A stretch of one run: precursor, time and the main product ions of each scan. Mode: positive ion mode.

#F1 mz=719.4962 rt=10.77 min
mz,intensity
80.948,26
184.074,59
185.075,6
405.299,5
467.415,8
661.454,5
661.541,100
662.539,62
663.539,9

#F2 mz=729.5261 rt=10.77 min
mz,intensity
184.073,17
383.314,5
405.299,6
433.330,6
439.383,5
461.353,5
467.404,7
489.394,9
545.457,5
573.481,6
591.525,5
592.537,6
661.538,100
662.542,49
663.546,8
686.442,7

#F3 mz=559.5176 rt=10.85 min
mz,intensity
557.486,3
559.518,100

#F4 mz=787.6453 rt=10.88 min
mz,intensity
124.998,6
184.072,100
185.076,5
319.218,7
321.241,6
493.421,5
531.392,5
603.533,13
661.538,37
662.540,14
784.575,8
785.628,62
787.644,74

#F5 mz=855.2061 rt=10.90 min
mz,intensity
173.988,7
215.997,7
299.059,3
355.069,5
356.072,6
357.068,7
358.071,2
359.030,3
360.031,2
371.097,3
372.102,3
373.095,2
431.088,2
661.537,2
687.555,28
688.556,14
689.562,4
855.208,100

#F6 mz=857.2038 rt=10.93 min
mz,intensity
87.978,5
173.989,24
195.086,6
215.996,19
216.922,6
661.533,13
687.556,100
688.556,56
689.553,8
855.213,66
855.671,5
857.204,47

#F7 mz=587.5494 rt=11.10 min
mz,intensity
558.022,5
587.551,100

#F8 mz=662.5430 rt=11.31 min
mz,intensity
95.084,2
109.101,2
211.204,2
239.236,4
355.284,9
356.287,2
377.270,4
383.316,33
384.320,11
405.298,18
406.303,6
411.346,5
433.328,3
551.504,23
552.509,8
573.483,10
574.489,4
662.543,100

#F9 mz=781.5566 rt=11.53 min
mz,intensity
184.074,9
409.331,6
431.321,5
432.322,6
713.570,100
714.573,51
715.576,17

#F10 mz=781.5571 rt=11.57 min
mz,intensity
184.074,10
409.336,6
410.338,3
625.517,3
713.570,100
714.574,53
715.573,15

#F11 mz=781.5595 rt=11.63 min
mz,intensity
184.070,4
409.331,6
410.336,5
431.315,5
432.322,4
603.543,5
625.512,4
713.570,100
714.576,47
715.576,14

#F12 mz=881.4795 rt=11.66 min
mz,intensity
173.988,16
215.999,18
409.337,8
431.320,6
687.549,5
713.567,100
714.576,61
715.571,11
813.671,5

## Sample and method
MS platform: maXis
This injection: method: C18 reverse phase, positive ESI, maXis Impact; run type: blank
Study: Sytem wide MS class 2018 Food group 4 milk yogurt
Accession: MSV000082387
